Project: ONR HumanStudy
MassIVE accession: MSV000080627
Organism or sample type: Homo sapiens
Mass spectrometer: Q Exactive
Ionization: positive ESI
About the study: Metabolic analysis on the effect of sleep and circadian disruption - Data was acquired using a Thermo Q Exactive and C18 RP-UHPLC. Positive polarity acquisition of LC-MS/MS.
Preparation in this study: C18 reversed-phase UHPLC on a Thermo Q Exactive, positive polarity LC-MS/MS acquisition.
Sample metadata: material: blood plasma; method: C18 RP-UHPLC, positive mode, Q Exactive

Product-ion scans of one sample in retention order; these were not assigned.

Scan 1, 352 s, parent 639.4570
361.2320 100
639.4557 98
359.2165 71
362.2360 22
360.2197 15
279.2354 5
621.4600 5

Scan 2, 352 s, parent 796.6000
184.0734 100
86.0964 17
146.9817 15
185.0768 5
124.9999 4

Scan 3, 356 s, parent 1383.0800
184.0733 100
146.9818 11
86.0964 10
185.0770 5

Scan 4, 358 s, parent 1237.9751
361.2321 100
641.4718 45
362.2348 17
642.4739 16
619.4905 10
146.9818 6
339.2554 5
361.1910 5

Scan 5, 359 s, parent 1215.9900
619.4903 100
339.2498 88
620.4919 41
146.9814 27
340.2528 22
361.2387 14
86.0973 13
184.0748 9

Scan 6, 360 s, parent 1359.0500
146.9817 100
184.0732 85
86.0964 42
808.5955 7
625.5269 7
185.0782 6

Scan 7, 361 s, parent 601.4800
601.4751 100
584.5828 6
83.0861 5
81.0706 5
371.3656 4
416.7192 4
233.1846 4
280.2977 4
152.1201 3
63.0191 3

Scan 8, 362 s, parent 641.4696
361.2321 100
362.2355 21
641.4727 19

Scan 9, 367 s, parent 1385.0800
146.9817 100
184.0732 77
86.0964 52
808.5850 15
625.5269 13
185.0791 8
81.0703 4
95.0862 4

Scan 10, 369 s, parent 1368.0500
146.9818 100
184.0733 60
86.0964 38
625.5294 9
808.5930 9
809.5999 8
185.0795 5
626.5261 4

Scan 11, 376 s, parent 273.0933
273.0937 100
150.1043 2
87.0446 2
256.2661 2
88.0764 2
238.8991 1

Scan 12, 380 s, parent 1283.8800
146.9817 100
86.0964 47
625.5204 10
808.6021 5
81.0702 5
626.5283 5
95.0858 4
542.5635 4

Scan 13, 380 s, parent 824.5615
184.0733 100
86.0964 30
162.9559 15
146.9816 13

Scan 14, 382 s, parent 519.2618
519.2611 100
363.1713 27
307.1135 15
251.0464 13
364.1746 10
419.2343 10
57.0705 4
308.1158 3
420.2423 2
475.3018 2
184.0751 2
490.3966 2
365.1788 2
104.1081 1
186.1863 1
325.1489 1
217.0875 1

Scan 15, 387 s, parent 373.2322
90.9766 100
327.2265 88
373.2374 19
328.2349 10
91.9240 6
354.0623 5

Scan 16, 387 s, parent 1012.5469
146.9817 100
86.0963 44
625.5255 12
808.5939 11
749.5203 5
626.5319 4
81.0705 4

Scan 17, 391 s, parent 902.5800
146.9818 100
86.0964 43
184.0762 37
693.1735 6
463.1788 6
710.6422 5
287.7126 5
95.0861 5
69.0703 4
71.0860 4
93.1010 4
57.0709 4

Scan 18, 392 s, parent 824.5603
184.0734 100
86.0965 30
162.9577 16
146.9821 13

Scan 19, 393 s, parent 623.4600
343.2212 100
344.2310 22
268.3033 19
496.8416 7
104.9224 5
106.9714 5
148.9830 5
498.7577 5
62.9825 5
347.9871 4

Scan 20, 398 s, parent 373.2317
90.9765 100
327.2261 95
286.1293 5
212.8636 4
123.9378 4

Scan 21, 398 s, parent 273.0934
273.0937 100
150.1039 2
106.0873 2
87.0447 1
184.0688 1
256.2661 1
253.3201 1
63.0386 1
172.8528 1

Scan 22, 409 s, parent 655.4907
655.4899 100
317.2075 58
318.2175 14
283.7807 4
433.6891 4
562.3259 4
82.0457 3

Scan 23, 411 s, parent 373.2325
90.9765 100
327.2260 78
373.2380 19
328.2316 14
112.1510 5
107.0839 4
107.1144 4

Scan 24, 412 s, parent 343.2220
343.2225 100
90.9773 13
299.1968 11
87.0448 9
107.9677 7
163.0773 7
172.8774 6
141.8770 6
84.0715 5
61.0707 5
63.0354 5

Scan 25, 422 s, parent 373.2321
327.2266 100
90.9766 95
373.2375 20
328.2336 13
66.0499 6
286.7886 5
279.0499 5
106.9276 5

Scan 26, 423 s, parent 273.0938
273.0937 100
87.0443 3
150.1036 3
233.0791 2
256.2656 1
97.0656 1

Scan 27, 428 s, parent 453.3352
187.0366 100
413.2718 12
90.9773 11
188.0417 8
322.3392 8
424.2939 7
369.6684 7
333.1410 6
408.1844 6
80.9484 6
139.8611 6
72.0145 6
77.0028 6
66.0408 5
59.9443 5

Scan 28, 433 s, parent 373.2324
90.9765 100
327.2261 91
328.2340 18
208.9462 6
170.9668 5

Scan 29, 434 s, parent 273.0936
273.0936 100
150.1034 3
233.0787 2
87.0449 1
90.9773 1
221.9769 1
120.9341 1
56.0521 1

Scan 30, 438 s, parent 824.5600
184.0733 100
86.0964 30
162.9555 24
146.9818 15
185.0791 5
